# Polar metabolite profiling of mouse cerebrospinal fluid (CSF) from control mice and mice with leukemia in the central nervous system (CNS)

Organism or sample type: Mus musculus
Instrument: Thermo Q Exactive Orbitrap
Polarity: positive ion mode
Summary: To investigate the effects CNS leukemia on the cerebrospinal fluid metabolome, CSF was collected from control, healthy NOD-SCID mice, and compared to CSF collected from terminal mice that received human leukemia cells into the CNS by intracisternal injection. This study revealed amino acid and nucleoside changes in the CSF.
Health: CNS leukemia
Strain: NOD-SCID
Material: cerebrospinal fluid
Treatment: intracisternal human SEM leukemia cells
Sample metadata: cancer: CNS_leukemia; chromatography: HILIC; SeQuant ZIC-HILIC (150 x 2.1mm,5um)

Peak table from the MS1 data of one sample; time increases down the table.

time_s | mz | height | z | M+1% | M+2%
100 | 513.789 | 1.9e5 | - | - | -
101 | 628.193 | 1.8e6 | 1 | 54 | 37
101 | 554.174 | 1.6e6 | 1 | 45 | 32
101 | 702.211 | 1.6e6 | 1 | 61 | 48
101 | 371.100 | 9.2e5 | 1 | 36 | -
101 | 850.248 | 8.0e5 | 1 | 86 | 71
101 | 463.129 | 7.4e5 | 1 | 46 | -
101 | 441.769 | 6.3e5 | 2 | 51 | -
101 | 480.156 | 6.0e5 | 1 | 33 | -
101 | 193.138 | 5.7e5 | - | - | -
101 | 468.974 | 5.7e5 | - | - | -
101 | 391.760 | 5.5e5 | - | - | -
101 | 223.063 | 5.4e5 | - | - | -
101 | 297.081 | 5.3e5 | - | - | -
101 | 582.206 | 4.7e5 | 1 | 49 | -
101 | 924.267 | 4.1e5 | - | - | -
101 | 445.119 | 3.9e5 | - | - | -
101 | 389.111 | 3.7e5 | - | - | -
101 | 508.187 | 3.5e5 | - | - | -
101 | 656.223 | 3.4e5 | 1 | 54 | -
101 | 202.107 | 2.4e5 | - | - | -
101 | 74.099 | 2.4e5 | - | - | -
101 | 275.513 | 2.2e5 | - | - | -
101 | 263.683 | 1.8e5 | - | - | -
101 | 408.367 | 1.4e5 | - | - | -
103 | 498.099 | 1.8e6 | - | - | -
103 | 322.192 | 1.4e6 | 2 | 43 | -
103 | 699.404 | 7.5e5 | 1 | 40 | -
103 | 399.250 | 5.9e5 | - | - | -
103 | 419.103 | 5.6e5 | - | - | -
103 | 610.182 | 4.6e5 | 1 | 53 | -
103 | 412.765 | 4.3e5 | 2 | 51 | -
103 | 434.274 | 3.9e5 | - | - | -
103 | 178.122 | 3.7e5 | - | - | -
103 | 506.331 | 3.6e5 | - | - | -
103 | 684.200 | 3.3e5 | - | - | -
103 | 536.164 | 3.1e5 | - | - | -
103 | 730.243 | 2.9e5 | - | - | -
103 | 190.071 | 2.5e5 | - | - | -
103 | 804.261 | 2.5e5 | 1 | 74 | -
